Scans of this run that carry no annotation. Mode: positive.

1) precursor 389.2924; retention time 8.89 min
{263.1611, 999}
{329.2421, 900}
{249.1434, 729}
{373.2681, 693}
{319.2199, 639}
{125.0627, 531}
{298.6752, 513}
{231.1792, 477}
{349.2763, 477}
{128.9834, 468}
{166.0960, 468}
{295.1907, 468}
{128.0629, 459}
{251.0455, 459}
{351.1881, 459}
{197.1120, 450}
{276.2074, 432}
{321.2000, 432}
{322.2515, 432}
{337.2098, 432}
{164.1702, 423}
{171.0102, 423}
{309.2469, 423}
{225.0384, 414}
{171.0388, 405}
{190.1384, 405}
{273.6993, 405}
{133.0981, 396}

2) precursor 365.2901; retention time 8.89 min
{363.1714, 999}
{363.2506, 979}
{323.2490, 880}
{147.1168, 770}
{263.2366, 729}
{303.2250, 709}
{304.2458, 580}
{179.0694, 569}
{225.0205, 540}
{123.1207, 530}
{144.0981, 530}
{193.0917, 530}
{219.2072, 530}
{123.0589, 520}
{307.2611, 510}
{113.9420, 500}
{150.0253, 500}
{165.1202, 500}
{245.0900, 500}
{217.1524, 490}
{286.3067, 490}
{157.1154, 480}
{193.1553, 470}
{177.1253, 440}
{241.1552, 440}
{261.2210, 430}
{283.2404, 430}
{245.2256, 420}

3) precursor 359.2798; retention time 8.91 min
{357.2730, 999}
{229.1842, 505}
{329.2438, 505}
{215.1599, 364}
{288.9173, 348}
{295.2402, 337}
{122.0631, 320}
{305.7363, 315}
{300.1593, 310}
{356.3164, 299}
{158.9819, 282}
{135.1167, 277}
{169.1122, 277}
{331.1996, 277}
{93.1000, 272}
{143.0455, 272}
{169.0717, 272}
{121.0350, 266}
{276.1844, 266}
{305.2475, 266}
{201.8787, 261}
{244.1905, 261}
{321.2741, 255}
{325.7280, 255}
{295.1874, 250}
{337.2758, 250}
{141.0849, 244}
{171.1170, 244}

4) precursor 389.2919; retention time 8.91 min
{329.2469, 999}
{179.1062, 529}
{387.1966, 522}
{387.2638, 451}
{192.0919, 359}
{218.1342, 340}
{366.2460, 333}
{121.0684, 326}
{131.0827, 326}
{376.9378, 326}
{149.0981, 320}
{195.1353, 313}
{247.1664, 313}
{321.1716, 313}
{207.1782, 307}
{317.2568, 307}
{326.0514, 307}
{137.0576, 300}
{105.0678, 294}
{175.1471, 294}
{195.1992, 294}
{371.2677, 294}
{205.1550, 287}
{262.2035, 287}
{128.0607, 281}
{133.1024, 281}
{145.0979, 281}
{366.8709, 281}

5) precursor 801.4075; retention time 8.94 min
{432.1418, 999}
{434.1394, 456}
{433.1426, 339}
{435.1427, 112}

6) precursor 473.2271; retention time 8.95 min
{432.1410, 999}
{434.1378, 487}
{433.1480, 421}
{195.1748, 167}
{435.1449, 163}
{471.3279, 140}
{177.1613, 136}
{471.2786, 135}
{360.0400, 129}
{391.2757, 99}
{237.1452, 94}
{243.0257, 92}
{207.1324, 91}
{277.0450, 90}
{197.1163, 89}
{224.1067, 84}
{259.0273, 77}
{278.0496, 75}
{179.1055, 73}
{137.0972, 72}
{328.0669, 72}
{167.1776, 71}
{261.0273, 71}
{135.1155, 68}
{156.1466, 68}
{316.1942, 68}
{371.2639, 68}
{375.0711, 68}

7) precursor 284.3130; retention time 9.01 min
{213.1588, 999}
{118.0723, 910}
{177.0112, 910}
{213.1297, 835}
{155.1086, 760}
{102.0929, 731}
{144.9689, 731}
{173.1377, 716}
{178.0908, 716}
{177.1702, 686}
{161.0915, 671}
{137.1296, 656}
{171.1104, 656}
{231.2092, 641}
{247.2412, 641}
{224.0988, 627}
{197.1263, 597}
{143.0892, 567}
{131.0802, 552}
{241.2168, 552}
{127.0535, 537}
{157.0953, 537}
{201.1580, 537}
{267.2090, 522}
{268.2134, 373}

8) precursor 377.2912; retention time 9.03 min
{375.2852, 999}
{336.0848, 851}
{315.2623, 839}
{375.2501, 777}
{235.1283, 658}
{317.2402, 482}
{172.1133, 468}
{337.0835, 351}
{338.0848, 309}
{166.0872, 282}
{316.2649, 213}
{375.1416, 200}
{236.1339, 188}
{116.0482, 168}
{270.0224, 168}
{185.1250, 163}
{171.0907, 146}
{204.1867, 146}
{95.0901, 143}
{186.0903, 139}
{215.1537, 139}
{192.1468, 134}
{289.0270, 134}
{375.1850, 134}
{151.1118, 131}
{107.8975, 129}
{341.2452, 129}
{247.1379, 126}

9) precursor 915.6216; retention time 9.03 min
{913.5402, 999}
{519.3236, 586}
{515.3159, 538}
{327.1938, 392}
{189.0871, 341}
{161.0587, 320}
{445.2480, 305}
{313.1758, 251}
{365.2418, 248}
{397.2301, 248}
{277.1421, 245}
{431.2546, 236}
{229.1130, 230}
{520.3335, 227}
{193.0797, 221}
{287.1642, 218}
{295.1242, 218}
{396.2533, 218}
{615.3751, 215}
{357.2046, 212}
{227.1012, 209}
{243.1351, 209}
{329.2091, 209}
{481.2806, 209}
{411.2540, 200}
{379.1888, 194}
{445.2844, 191}
{363.1876, 188}

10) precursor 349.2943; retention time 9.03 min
{347.2534, 999}
{207.1719, 138}
{347.2119, 118}
{305.2472, 103}
{167.0101, 85}
{142.0792, 83}
{347.1776, 80}
{95.0901, 75}
{177.0192, 73}
{99.0824, 70}
{131.0939, 70}
{347.1491, 70}
{328.1709, 67}
{109.0999, 60}
{189.1653, 59}
{337.1035, 59}
{147.1215, 57}
{306.2510, 57}
{273.1396, 55}
{311.2166, 55}
{241.1611, 53}
{135.0378, 50}
{203.1415, 50}

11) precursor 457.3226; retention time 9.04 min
{203.1029, 999}
{277.1755, 173}
{204.1057, 115}
{347.2041, 109}
{288.1446, 89}
{455.2780, 87}
{121.9595, 85}
{137.0900, 79}
{327.6556, 72}
{91.0546, 68}
{248.0774, 67}
{121.1017, 66}
{204.1611, 65}
{293.1491, 65}
{322.9426, 64}
{135.1195, 63}
{229.1573, 63}
{278.1388, 62}
{454.2564, 62}
{165.0535, 60}
{207.1550, 59}
{357.3158, 59}
{403.2532, 59}
{430.7845, 59}
{440.3499, 58}
{152.8071, 57}
{178.1343, 57}
{179.0826, 57}

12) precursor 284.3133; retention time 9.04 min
{155.1119, 999}
{267.2090, 971}
{157.1215, 802}
{199.2150, 802}
{119.0846, 746}
{149.1367, 717}
{168.0947, 704}
{146.1081, 690}
{196.1789, 661}
{198.1322, 661}
{177.1628, 633}
{170.1549, 619}
{265.0985, 619}
{158.1447, 577}
{177.0245, 577}
{252.1564, 577}
{101.9496, 549}
{163.1440, 549}
{189.1571, 535}
{247.0253, 535}
{250.9286, 535}
{226.2100, 520}
{247.2390, 464}

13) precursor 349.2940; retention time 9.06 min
{347.2527, 999}
{305.2428, 123}
{207.1752, 122}
{249.1411, 99}
{329.2426, 93}
{91.0527, 64}
{99.0428, 64}
{261.1826, 62}
{232.1088, 61}
{259.1708, 61}
{141.0894, 60}
{175.1441, 60}
{167.1027, 57}
{247.2255, 57}
{269.1108, 56}
{347.1231, 56}
{287.0949, 55}
{230.1781, 53}
{249.1914, 53}
{207.1292, 52}
{213.1529, 52}
{208.1788, 51}
{232.1391, 51}
{285.2265, 51}
{135.1142, 50}
{173.0120, 50}
{232.9616, 50}
{275.1893, 50}

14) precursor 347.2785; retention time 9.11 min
{345.2368, 999}
{207.1700, 300}
{152.1220, 271}
{305.2391, 262}
{159.1203, 221}
{311.1861, 221}
{197.9145, 216}
{268.0956, 212}
{269.1132, 212}
{277.1847, 212}
{283.1977, 212}
{125.0942, 204}
{287.2376, 200}
{319.2563, 200}
{95.0109, 196}
{188.1518, 196}
{193.1917, 196}
{110.1024, 191}
{135.1162, 187}
{345.1213, 183}
{241.1960, 179}
{327.2282, 179}
{173.9826, 175}
{108.0551, 171}
{281.2418, 171}
{209.0851, 167}
{138.9680, 162}
{285.2242, 158}

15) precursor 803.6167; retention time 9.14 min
{415.1867, 999}
{177.0870, 262}
{261.1440, 249}
{172.1179, 227}
{362.1999, 196}
{416.1982, 174}
{343.1928, 169}
{457.2782, 161}
{801.5471, 161}
{737.4510, 156}
{373.2788, 154}
{361.1949, 147}
{123.0813, 141}
{735.4488, 134}
{163.0811, 123}
{263.1524, 123}
{140.0140, 117}
{286.7151, 114}
{373.2037, 114}
{411.2918, 114}
{455.2747, 114}
{189.0936, 112}
{275.1606, 112}
{214.1689, 110}
{260.1271, 110}
{383.3214, 110}
{169.2066, 106}
{273.1438, 106}

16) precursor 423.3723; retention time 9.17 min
{162.1393, 999}
{201.2036, 782}
{108.0901, 756}
{274.1510, 730}
{300.2182, 666}
{189.1614, 628}
{179.1762, 615}
{205.1781, 589}
{307.2243, 589}
{135.1122, 564}
{184.0791, 564}
{277.2341, 564}
{390.2881, 564}
{369.2461, 551}
{421.2067, 551}
{188.1625, 538}
{367.1000, 538}
{341.2093, 525}
{374.3152, 525}
{148.0575, 512}
{163.1139, 512}
{220.9287, 512}
{325.2651, 512}
{149.1274, 500}
{201.0371, 500}
{121.0976, 487}
{167.0029, 487}
{167.0774, 487}

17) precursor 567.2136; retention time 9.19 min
{565.1763, 999}
{564.3959, 279}
{396.2178, 236}
{395.2095, 223}
{565.3748, 152}
{565.3932, 148}
{397.2094, 106}
{564.3201, 96}
{302.2215, 93}
{407.2288, 93}
{319.2167, 91}
{483.3289, 90}
{501.3610, 90}
{146.0495, 88}
{99.0450, 86}
{187.0993, 86}
{397.2464, 86}
{281.1779, 83}
{305.1681, 83}
{142.0724, 81}
{148.9864, 81}
{260.9580, 81}
{565.2675, 81}
{211.1416, 80}
{345.2343, 80}
{472.3034, 80}
{565.6035, 80}
{159.0774, 78}

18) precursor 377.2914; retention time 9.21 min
{317.2450, 999}
{318.2495, 344}
{172.1155, 251}
{286.0322, 151}
{116.0508, 87}
{268.0269, 72}
{336.0873, 66}
{375.2469, 61}
{338.0979, 57}
{270.0231, 53}
{109.1003, 51}
{288.0401, 44}

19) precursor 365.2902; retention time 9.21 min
{305.2464, 999}
{363.2871, 485}
{173.1346, 475}
{347.2967, 346}
{363.2468, 317}
{105.0701, 297}
{184.8957, 297}
{214.1311, 282}
{165.0615, 277}
{295.2531, 277}
{215.0174, 262}
{255.1941, 252}
{348.2822, 252}
{175.1159, 247}
{363.1533, 247}
{239.1081, 242}
{313.1799, 232}
{90.1116, 227}
{189.1578, 227}
{185.1366, 223}
{191.1364, 223}
{176.1181, 218}
{259.1708, 218}
{170.0621, 213}
{197.0559, 213}
{217.1589, 213}
{191.9959, 208}
{303.2296, 208}

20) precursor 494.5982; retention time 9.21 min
{420.2633, 999}
{460.3342, 988}
{449.3366, 801}
{457.1218, 778}
{296.2143, 772}
{448.3390, 704}
{239.1389, 659}
{137.0619, 630}
{456.1273, 551}
{131.0863, 545}
{491.2977, 528}
{161.1310, 522}
{177.1321, 517}
{159.0752, 500}
{477.3277, 500}
{297.2153, 477}
{181.1238, 471}
{229.1607, 471}
{242.1642, 471}
{240.1433, 460}
{455.1295, 460}
{476.3200, 460}
{241.1527, 426}
{492.3017, 397}
{447.3115, 392}
{349.2301, 375}
{178.1337, 369}
{461.3223, 369}

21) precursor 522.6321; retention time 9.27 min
{520.3243, 999}
{519.3312, 666}
{188.1107, 615}
{315.2151, 615}
{520.6426, 605}
{151.0756, 535}
{210.9972, 525}
{261.1158, 525}
{177.1230, 514}
{119.0825, 505}
{183.1137, 505}
{189.0810, 505}
{380.2724, 505}
{165.0259, 494}
{229.0873, 494}
{447.2185, 494}
{264.1701, 484}
{457.5255, 474}
{188.0834, 464}
{262.2297, 464}
{481.2819, 464}
{213.0199, 454}
{266.1048, 454}
{291.1939, 454}
{374.1152, 454}
{411.2956, 454}
{96.9528, 444}
{181.0486, 444}

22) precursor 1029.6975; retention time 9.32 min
{1027.6096, 999}
{299.1216, 751}
{226.9492, 610}
{189.0840, 597}
{229.1174, 583}
{353.1653, 576}
{529.3209, 563}
{516.3305, 556}
{597.3110, 529}
{754.4855, 516}
{397.2397, 496}
{261.1097, 469}
{411.2881, 469}
{325.2119, 442}
{613.3509, 442}
{563.3304, 436}
{753.4829, 416}
{611.3664, 402}
{1025.6693, 402}
{163.0735, 396}
{493.1608, 396}
{727.4402, 396}
{245.1488, 389}
{315.1590, 389}
{315.1992, 389}
{327.1921, 375}
{412.2492, 375}
{465.2164, 375}

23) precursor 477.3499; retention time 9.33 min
{475.3372, 999}
{121.1022, 334}
{159.1129, 262}
{179.0966, 215}
{193.1365, 209}
{418.3013, 203}
{417.3002, 194}
{263.1751, 190}
{475.1113, 190}
{346.2353, 169}
{235.1290, 159}
{213.1654, 156}
{276.0760, 153}
{204.9960, 150}
{329.2476, 150}
{253.2142, 147}
{411.2913, 147}
{130.0756, 144}
{414.7381, 144}
{420.2685, 144}
{169.0529, 141}
{227.1609, 141}
{61.0014, 137}
{411.3647, 137}
{135.1197, 134}
{157.0984, 134}
{199.1260, 134}
{207.0699, 134}

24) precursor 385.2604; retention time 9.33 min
{343.2586, 999}
{173.1321, 899}
{342.7483, 799}
{307.2701, 771}
{221.0889, 756}
{227.0139, 742}
{312.1314, 728}
{383.3006, 728}
{145.0534, 713}
{212.0076, 713}
{109.1029, 685}
{135.1448, 685}
{177.1656, 685}
{189.8812, 671}
{360.2955, 671}
{177.1868, 657}
{245.0503, 657}
{261.2223, 657}
{110.1067, 642}
{154.9655, 642}
{315.2721, 642}
{317.2434, 642}
{285.2680, 628}
{303.2298, 628}
{262.1333, 613}
{330.3354, 613}
{337.3065, 613}
{131.0830, 599}

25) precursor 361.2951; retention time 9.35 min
{359.2227, 999}
{195.1719, 840}
{196.1777, 766}
{226.9510, 635}
{179.1712, 569}
{299.1610, 542}
{116.0530, 532}
{293.0652, 532}
{206.1516, 513}
{305.1562, 495}
{179.1073, 486}
{348.2453, 486}
{150.0331, 476}
{175.1133, 476}
{111.0799, 448}
{163.9591, 448}
{97.0921, 439}
{266.2967, 439}
{330.2631, 430}
{126.1002, 420}
{173.1191, 420}
{178.0142, 411}
{311.2740, 411}
{359.2574, 411}
{75.9800, 401}
{133.1004, 392}
{141.0758, 392}
{174.1297, 392}

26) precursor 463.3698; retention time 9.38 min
{366.2434, 999}
{460.1832, 568}
{352.2230, 479}
{367.2423, 423}
{461.1917, 339}
{380.2583, 322}
{338.2036, 268}
{157.0940, 247}
{196.1095, 222}
{222.1255, 215}
{353.2348, 210}
{167.9900, 189}
{213.1831, 189}
{167.0697, 181}
{320.1965, 177}
{210.1308, 172}
{334.2199, 169}
{461.3117, 157}
{460.3209, 155}
{231.1405, 150}
{434.1565, 135}
{181.0875, 133}
{203.1051, 133}
{177.1604, 131}
{429.2916, 131}
{183.1364, 128}
{275.0349, 126}
{231.7518, 123}

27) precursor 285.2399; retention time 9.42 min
{243.2310, 999}
{244.2354, 105}
{187.1525, 48}
{201.1646, 44}
{157.1007, 41}
{205.1496, 41}

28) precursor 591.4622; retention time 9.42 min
{149.0571, 999}
{249.1088, 786}
{589.4009, 429}
{431.3559, 285}
{189.0894, 268}
{349.1551, 238}
{217.1164, 216}
{250.1134, 202}
{277.1401, 194}
{588.4084, 172}
{145.1083, 169}
{351.2595, 169}
{182.1079, 161}
{149.0934, 158}
{235.1407, 158}
{295.1638, 158}
{177.1679, 150}
{279.1960, 147}
{451.2637, 147}
{587.3541, 147}
{347.1426, 144}
{478.2347, 144}
{559.3922, 144}
{163.0707, 141}
{558.3727, 141}
{228.1725, 138}
{280.1378, 138}
{148.1278, 136}

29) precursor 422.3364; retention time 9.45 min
{352.2287, 999}
{156.1356, 505}
{172.1150, 429}
{309.1205, 343}
{116.0515, 328}
{353.2342, 308}
{385.2294, 308}
{173.1175, 203}
{420.3108, 172}
{196.9971, 156}
{419.3138, 131}
{368.2947, 121}
{379.2794, 115}
{93.0233, 103}
{168.0488, 101}
{354.2353, 101}
{147.0833, 98}
{269.1979, 98}
{277.2475, 98}
{146.9747, 96}
{175.1157, 90}
{383.4576, 90}
{392.3276, 90}
{419.2160, 90}
{282.1356, 88}
{282.1595, 88}
{190.1333, 86}
{197.0502, 86}

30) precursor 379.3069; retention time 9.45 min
{377.2639, 999}
{319.2610, 772}
{336.0894, 392}
{377.3028, 355}
{377.0715, 260}
{361.2704, 178}
{291.1261, 165}
{198.8085, 162}
{235.2431, 159}
{169.1004, 153}
{199.1426, 153}
{236.1536, 150}
{337.0921, 150}
{141.0614, 144}
{318.2399, 144}
{173.1173, 138}
{218.1070, 135}
{107.0826, 132}
{185.1310, 132}
{188.1026, 132}
{231.9701, 132}
{332.2671, 132}
{139.0618, 129}
{377.1700, 129}
{251.1659, 123}
{347.2503, 123}
{187.1131, 119}
{149.0716, 116}

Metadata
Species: Cyanobacteria
Instrument: maXis
Preparation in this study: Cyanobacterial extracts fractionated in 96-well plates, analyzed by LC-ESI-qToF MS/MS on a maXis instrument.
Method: LC-ESI-qToF MS/MS, maXis
Data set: Cyanobacteria
Accession: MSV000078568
